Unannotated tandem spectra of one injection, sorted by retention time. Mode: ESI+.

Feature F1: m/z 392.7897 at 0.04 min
149.0520	34
150.0464	26
167.0000	5
262.1420	13
321.0441	17
325.0250	47
346.8292	21
375.0948	100

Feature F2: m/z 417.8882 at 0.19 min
134.9584	4
208.2267	3
239.1804	7
253.1377	4
285.0000	2
303.2224	5
327.0909	2
329.0737	20
330.0204	12
332.8613	4
344.0562	3
345.1370	3
347.1818	2
356.1310	3
360.0976	10
362.9546	4
371.8142	7
372.9626	15
375.8182	2
394.2250	5
399.0876	11
399.7518	100
400.8566	12
401.8182	2
402.8259	7
408.4374	9
409.3315	6
411.7273	2

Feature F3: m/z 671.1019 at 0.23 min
395.2727	4
453.5286	24
470.3097	11
484.5455	4
506.0000	4
570.4545	4
579.6364	5
587.4060	14
599.3636	4
603.5893	10
607.5617	22
609.4546	6
610.8182	6
613.5455	5
614.5112	10
618.2728	5
638.2159	29
639.0000	4
640.3636	5
642.4030	9
647.9068	16
652.0909	5
652.6804	100
653.3478	26
653.8636	23
656.6436	24
661.1185	18
662.8579	9

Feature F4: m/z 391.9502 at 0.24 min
113.0817	23
149.0283	100
167.1343	11
221.1818	4
235.0909	4
248.1429	11
260.7278	20
279.1398	16
301.7795	13
311.8182	4
331.9223	23
332.8182	6
344.0000	5
346.9574	14
349.7273	6
361.3185	9
368.9701	18
369.7258	19
370.2300	13
373.2249	62
373.9142	95
374.4165	34
382.8182	6
383.3636	6

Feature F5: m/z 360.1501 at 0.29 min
198.0503	8
199.2205	5
216.9778	27
233.9297	16
241.1885	4
256.1035	5
267.1354	4
268.1029	26
272.1362	7
274.9108	28
276.9131	7
277.7606	10
289.0542	9
292.0054	13
298.1617	4
299.9565	4
301.9037	15
313.9348	6
316.0143	34
316.8918	5
323.2417	6
324.0856	6
324.9219	97
327.2125	5
328.1448	12
341.1026	22
342.1083	68
342.8563	100

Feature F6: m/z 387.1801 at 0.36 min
96.9947	4
103.0450	2
104.9625	100
109.0100	2
118.9335	9
126.9441	17
137.0727	3
144.9052	5
215.1038	1
233.0118	3
245.0590	4
262.9045	15
265.1768	8
280.9586	35
326.9451	2
369.0306	5

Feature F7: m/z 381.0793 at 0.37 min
154.8669	2
201.1456	6
219.0430	10
220.2334	2
221.1384	2
255.0391	2
269.1406	2
275.0471	3
283.1912	4
294.0435	2
295.1364	2
311.1290	7
318.3762	9
321.0423	7
323.0352	2
328.2358	7
331.8110	4
335.1646	18
337.2639	8
339.6638	7
344.8218	15
346.3422	13
348.2345	4
349.0276	7
353.3082	8
363.1578	100
364.2518	19
372.0132	6

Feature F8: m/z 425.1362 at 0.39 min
155.0038	8
250.9147	5
253.2308	3
311.1939	6
313.0368	3
317.1841	4
318.2259	3
325.2323	3
329.2172	4
337.0869	5
342.2687	4
363.2317	4
365.0820	25
368.2792	6
369.9587	3
383.8286	7
384.9044	8
387.0472	4
388.6998	18
393.0529	10
403.8776	3
406.2634	22
407.2212	100
408.1465	4
409.1689	6
410.6904	4
415.1871	5
419.0408	5

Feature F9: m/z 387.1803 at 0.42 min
96.9293	5
102.9516	3
104.9558	100
109.0070	3
118.9906	9
126.9026	17
137.0317	3
144.8929	4
203.0583	1
233.0217	4
244.9876	4
262.9627	14
265.0132	9
280.9870	28
369.1173	5

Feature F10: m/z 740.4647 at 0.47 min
293.0363	9
339.3636	6
340.2727	4
354.3261	11
625.0457	26
665.3636	4
714.5455	5
718.3636	4
722.5000	9
723.3430	100

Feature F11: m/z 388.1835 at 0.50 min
96.8781	6
98.0635	2
103.0664	2
103.8863	1
104.9755	100
105.9727	59
108.9653	4
118.9456	8
119.9255	5
127.0296	18
128.0309	8
137.0383	3
138.0977	2
145.0312	5
145.9968	1
204.2247	1
232.9863	3
233.9334	5
245.0050	2
246.0142	3
262.9521	8
263.9301	18
265.0703	6
266.0645	11
280.9825	20
281.9903	30
370.0845	11
371.1570	1

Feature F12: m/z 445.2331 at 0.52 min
260.9878	2
274.9124	2
341.0307	10
357.7080	2
408.9811	2
427.1245	11
427.8540	2
428.9342	100
429.4689	2

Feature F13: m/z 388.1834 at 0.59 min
97.0052	4
97.9786	1
102.9342	4
103.9220	2
104.9618	100
105.9595	57
108.9932	4
109.9817	2
118.9729	11
120.0206	5
126.9070	19
127.9732	7
137.0599	4
138.1038	2
144.9992	6
145.9763	2
233.0970	2
234.0744	4
246.0817	2
263.0726	9
264.0267	12
265.0689	4
266.1273	7
280.9995	18
281.9842	30
370.0641	10

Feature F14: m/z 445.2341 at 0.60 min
222.1629	2
274.9257	14
341.0185	5
417.3867	1
427.2091	17
428.9318	100

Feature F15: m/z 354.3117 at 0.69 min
168.9821	43
247.8610	1
266.9627	100
284.9561	11
309.0455	1
316.6712	1
318.8988	2
323.7239	1
326.2724	2
336.0685	14
336.7581	12
339.1641	3

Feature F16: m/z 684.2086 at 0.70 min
267.0355	7
280.9958	2
295.0445	1
341.0582	31
355.1080	27
371.2260	1
428.8892	100
444.8227	3
456.3730	3
546.2299	1
589.7640	1
625.7782	1
630.4978	1
642.0460	1
665.1416	1
666.4288	7
667.0287	2

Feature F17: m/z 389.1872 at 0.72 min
96.9196	7
99.0568	3
102.9109	4
104.9725	100
105.9632	62
107.0369	22
119.0981	9
120.0361	5
127.0390	15
128.0557	11
129.0751	2
137.0528	3
146.0776	2
146.9863	3
234.1895	2
234.9879	3
246.1707	5
263.0306	5
264.0378	6
265.0639	18
266.0696	4
267.1520	9
269.1494	3
281.2325	4
282.0363	21
282.9573	29
314.9979	2
371.1568	20

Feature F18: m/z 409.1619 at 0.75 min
133.1377	13
182.0909	6
200.0473	11
235.0534	11
241.0909	5
249.9520	11
289.2142	26
294.2727	5
318.1818	5
329.3101	19
337.2727	5
349.4059	12
351.1818	6
367.0909	5
368.2583	27
373.3636	5
379.4113	14
391.3417	100
392.3770	42

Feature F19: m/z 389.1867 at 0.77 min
97.0886	2
104.9518	100
106.0553	68
107.0891	19
108.8647	1
119.0106	8
120.0254	4
126.9871	15
128.0237	7
128.9513	4
137.1564	5
138.1080	3
145.0117	2
147.0999	2
234.9519	2
247.2771	2
263.1235	5
263.9424	6
265.0579	15
266.1512	4
267.0136	3
281.1389	4
282.0777	28
283.0794	44
350.8073	2
370.9265	13
371.4480	8
372.1854	3

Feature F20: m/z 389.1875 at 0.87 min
104.9811	100
105.9409	57
107.0501	14
109.0150	3
118.9880	6
119.9839	5
126.9619	13
127.9792	4
129.0002	3
144.9156	2
233.0737	2
234.0091	3
234.9356	5
247.1740	3
264.0306	6
265.0227	9
266.0418	4
267.1437	7
281.0802	2
281.9839	12
282.9888	35
347.2527	3
352.8114	2
361.0363	7
370.6628	10
371.3817	7
372.6607	2
374.2261	2

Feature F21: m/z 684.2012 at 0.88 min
205.0555	2
207.0869	3
221.0869	2
280.9983	3
295.1371	2
324.9536	1
341.0860	38
355.0736	20
358.0402	1
428.9584	100
445.1386	1
498.8618	2
576.7384	4
612.7820	2
627.4102	1
630.5997	2
663.0935	4
665.9987	3

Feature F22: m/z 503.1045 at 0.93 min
221.1090	17
281.0431	100
301.1339	1
318.7268	2
332.9909	7
336.8387	3
341.0502	12
358.0431	1
361.2274	6
362.3656	2
374.9119	2
388.7327	2
415.1086	22
467.0901	2
484.2941	9
485.1649	10
487.2698	5

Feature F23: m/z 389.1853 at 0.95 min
96.9148	2
98.0429	2
104.9723	100
105.9847	52
107.1066	13
119.1390	5
120.0460	3
126.9529	16
128.0894	5
128.9006	2
145.0002	2
145.9592	2
146.8247	5
234.2705	2
245.0788	5
263.0072	2
264.0856	5
265.0006	11
266.0771	10
267.3271	5
281.0516	8
282.0684	14
283.0810	30
328.8878	2
352.7799	6
361.1872	3
371.1180	10
371.8909	4

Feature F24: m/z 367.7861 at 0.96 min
126.9091	2
194.9091	2
215.0437	4
224.9618	5
233.1818	2
236.0458	4
237.0518	68
241.2337	6
241.8605	5
255.0838	10
267.0459	3
270.2715	6
293.1595	82
294.2830	18
297.0000	2
311.2726	35
321.1367	8
326.7273	2
335.4154	4
339.2727	2
340.2323	7
344.9144	6
349.1144	100
349.9856	25
351.9091	2

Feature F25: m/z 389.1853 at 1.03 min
97.0647	5
98.1172	5
104.9495	100
105.9712	55
107.0944	16
119.0490	5
121.1462	3
127.0052	19
128.0016	12
129.0520	5
137.0495	5
145.1408	2
145.9832	5
171.0967	2
235.0812	3
246.0527	4
263.0282	3
264.0415	11
265.0057	22
266.0524	5
267.1571	18
269.2965	4
282.1268	15
283.0316	35
342.8202	2
352.8793	5
371.2187	16
380.3161	5

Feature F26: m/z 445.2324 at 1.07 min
274.8247	53
341.0146	11
427.2356	5
428.9051	100

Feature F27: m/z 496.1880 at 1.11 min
180.9958	1
184.0945	4
274.9146	26
290.8344	25
301.2260	1
437.0350	4
444.9659	13
451.3306	3
460.7346	100
477.5476	7
478.1635	16

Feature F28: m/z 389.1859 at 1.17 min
90.9846	2
96.9682	6
104.0212	2
104.9772	100
105.9802	55
107.0740	12
109.0041	2
110.0014	3
119.0778	6
126.9840	10
127.9105	8
128.9086	3
135.1511	3
137.9386	3
145.0580	7
146.0163	3
233.0784	2
234.9356	4
245.1698	2
247.0449	3
262.9432	6
264.0100	5
264.9933	14
266.2451	10
267.0914	8
282.0535	18
283.1219	36
371.1359	12

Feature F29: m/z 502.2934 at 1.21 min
203.1406	2
269.3179	2
287.2742	3
304.8699	2
327.1310	3
361.3315	60
439.1288	2
441.2225	5
442.1384	2
459.4084	2
466.3215	2
467.1395	1
475.1382	2
484.1888	100
485.2070	12

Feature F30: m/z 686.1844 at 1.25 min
221.1818	2
341.2155	19
342.0071	19
343.1515	26
355.1270	4
356.2851	8
357.1778	20
429.0192	47
429.9351	30
430.4555	18
431.0185	100
446.0500	5
447.0000	2
641.4076	3
649.5046	4
667.2243	4
669.4054	5
671.0937	13
675.1012	23

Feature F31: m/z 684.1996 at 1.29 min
206.9099	2
267.0375	3
281.1910	2
297.9112	2
324.9539	1
341.0683	33
355.0065	18
428.9993	100
650.6781	2
666.3993	3

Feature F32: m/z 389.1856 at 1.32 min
97.0070	2
97.8701	2
103.0007	3
105.0682	100
106.0865	58
107.0279	17
119.0054	6
119.9892	3
120.9813	4
127.0108	7
128.0950	7
129.0201	5
137.0744	2
145.0086	2
145.9805	2
232.9229	2
234.1063	2
245.0881	2
245.8583	2
264.0624	10
265.0845	16
266.0822	7
267.1330	6
281.0239	4
281.9810	14
283.0030	29
353.3168	1
371.1816	8

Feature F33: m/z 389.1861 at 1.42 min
96.9729	5
97.9649	3
103.0526	2
104.0671	2
104.9682	100
105.9893	61
107.0699	19
109.0566	3
118.9781	9
120.0180	6
121.0458	2
126.9089	13
127.9128	10
129.0361	7
138.1180	2
145.0266	4
147.0108	2
235.1208	3
247.0883	3
262.9647	2
263.9247	7
264.9974	16
266.0376	4
267.0155	8
280.9972	5
281.9723	18
282.9700	29
371.1888	9

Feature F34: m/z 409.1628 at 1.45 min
198.9527	8
215.0000	5
221.1824	15
289.1755	49
323.3636	4
326.8182	5
349.1410	15
363.0539	9
372.9715	22
381.2727	4
390.8121	100

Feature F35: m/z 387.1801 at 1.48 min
96.9301	5
102.9715	3
104.9362	100
108.9075	3
118.9612	9
126.9118	17
136.9794	3
144.9050	5
202.9237	2
232.9241	4
244.9454	4
262.9504	14
265.0135	9
280.9798	29
369.0745	3

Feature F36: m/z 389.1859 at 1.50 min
97.8575	2
104.9451	100
106.0657	85
107.0499	18
119.0202	10
126.9521	39
128.0376	14
129.0250	11
137.9423	5
144.8681	2
146.0950	6
197.0392	3
263.9770	10
265.0752	22
266.1314	3
266.9594	6
276.3183	3
281.3208	2
282.1306	36
283.0493	27
343.3096	3
352.9510	9
370.9851	22

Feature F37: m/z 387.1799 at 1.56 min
96.9956	4
102.9404	3
104.9806	100
109.0001	3
118.9687	10
126.9192	17
136.9702	3
144.9310	5
203.0425	1
232.9164	4
245.0379	4
262.9623	15
265.0013	10
280.9549	31
369.1177	5

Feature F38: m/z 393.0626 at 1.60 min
149.1762	22
245.2727	5
264.8182	5
284.9553	15
333.2727	5
335.0000	6
337.0087	23
347.2336	11
349.0909	6
356.7729	14
365.0909	5
375.1452	100

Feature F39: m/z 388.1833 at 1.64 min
96.8950	7
98.0913	2
103.0851	3
104.0734	2
104.9917	100
105.9823	53
109.0393	3
119.0806	8
120.0178	6
126.9947	22
128.0157	9
137.0702	3
145.0381	6
234.1015	4
244.9242	1
246.1184	6
262.9503	8
264.0022	13
265.1288	8
266.1108	10
280.9586	18
281.9679	34
328.0864	4
370.2177	10

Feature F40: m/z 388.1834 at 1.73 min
97.0235	4
98.0062	1
104.0511	2
104.9571	100
105.9528	66
109.0018	2
109.8876	1
119.0009	11
120.0702	5
126.9814	18
128.0405	10
137.1084	3
145.0070	4
222.0477	1
232.8605	2
234.0577	4
244.9361	2
246.0390	2
263.1056	8
263.9347	14
265.1595	2
266.0594	9
280.9593	15
282.0627	36
328.0563	2
370.2052	12
371.1418	1

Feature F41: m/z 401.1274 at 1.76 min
164.9091	5
173.0026	28
203.2303	15
224.9091	4
235.1818	4
256.2727	4
274.0442	14
326.8939	19
342.9050	19
345.2204	9
354.9503	11
364.8182	4
365.3636	3
373.1818	4
383.1086	100
384.8132	14

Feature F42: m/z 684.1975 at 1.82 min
221.1823	5
267.1018	5
281.0272	3
341.0488	30
355.0920	20
429.0443	100
444.5110	1
469.8616	2
666.8188	9

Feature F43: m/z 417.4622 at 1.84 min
119.8681	11
134.9836	19
174.8996	18
279.1818	3
286.9592	7
288.0000	3
293.9091	3
328.0036	11
328.9682	100
330.0907	14
342.8675	6
345.8635	15
347.2291	12
358.0450	6
359.2228	7
370.9512	8
371.7913	19
372.4136	7
375.9691	16
398.9680	69
400.9503	7

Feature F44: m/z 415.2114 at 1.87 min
117.1185	3
118.9998	100
127.0694	5
133.0621	9
151.0402	2
172.9650	3
177.0947	1
247.0922	1
258.9590	1
273.1805	2
277.2262	7
279.1691	4
295.0270	15
300.9487	1
327.0173	44
328.0017	4
340.9477	8
343.0409	1
344.6788	2
357.1319	1
368.9391	2
396.7676	5
397.3000	2
398.0056	2
399.1210	3

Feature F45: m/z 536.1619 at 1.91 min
248.2234	2
281.0881	47
323.1883	5
397.8182	1
467.9091	1
489.8182	1
491.4546	1
501.0000	1
502.1431	2
502.9236	32
504.5063	3
518.7411	100
519.3218	19
526.9091	1

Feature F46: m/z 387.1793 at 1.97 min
96.9635	4
104.9829	100
108.9597	1
119.0939	6
126.9676	13
136.9993	2
145.0569	8
173.1393	1
203.1456	1
214.8172	2
233.1319	1
245.0696	8
252.9489	2
263.0191	20
265.1551	3
281.0817	32
285.2276	2
327.0875	9
328.2857	2
329.2242	1
331.1848	2
351.2163	1
369.0209	23
370.1571	3

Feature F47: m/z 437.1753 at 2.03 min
196.0482	9
297.1818	3
303.1796	36
309.0431	7
310.9540	5
360.0909	3
378.0000	3
378.8342	12
383.1818	3
391.2716	16
391.9834	27
395.8654	8
401.0087	10
402.0259	7
418.9473	100
419.8791	13
420.5068	10
437.1771	28

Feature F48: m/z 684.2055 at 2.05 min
206.9912	3
266.9664	3
281.1397	1
292.1321	1
341.0543	23
355.0672	19
428.9728	100
444.9175	7
489.1683	2
576.9625	1
615.9619	1
631.4134	1
665.7225	2
666.7673	3

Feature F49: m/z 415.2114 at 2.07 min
96.9777	1
104.9945	1
108.8584	2
114.9619	2
117.0804	1
118.9807	100
127.0724	7
133.0672	8
151.0151	1
173.0737	4
246.9587	2
258.8905	2
277.0841	6
279.1879	2
295.0503	10
327.0159	33
327.9292	2
341.0811	7
355.1064	2
357.3657	3
370.9586	1
379.0389	2
397.0419	7

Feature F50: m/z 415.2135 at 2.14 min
117.0623	3
119.0124	100
127.0314	6
133.0226	6
151.0820	3
173.1279	2
246.8468	1
277.0023	5
279.1267	3
295.0479	14
326.9392	38
341.1124	9
343.2924	1
344.8597	2
346.8341	1
397.1023	9
397.7650	1

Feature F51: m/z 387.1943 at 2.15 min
96.9091	1
104.9879	100
108.9650	4
119.0580	14
127.0198	18
137.1318	3
173.1044	6
227.0728	5
232.8960	8
245.1368	3
248.9091	1
263.0769	18
265.0407	5
267.0909	1
273.0909	1
281.0090	28
318.8311	7
326.9546	19
329.1940	6
330.8992	8
343.9091	2
346.1039	7
367.8654	7
369.0154	78

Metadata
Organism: Mus musculus
Instrument: LTQ-FT Thermo Scientific
Study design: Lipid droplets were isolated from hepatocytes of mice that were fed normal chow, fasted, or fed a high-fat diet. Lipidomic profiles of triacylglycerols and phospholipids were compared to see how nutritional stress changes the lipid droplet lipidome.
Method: TG positive mode LC-MS, LTQ ion trap
Genotype: wild type
Material: hepatocyte lipid droplets
Treatment: fed normal chow diet
Dataset: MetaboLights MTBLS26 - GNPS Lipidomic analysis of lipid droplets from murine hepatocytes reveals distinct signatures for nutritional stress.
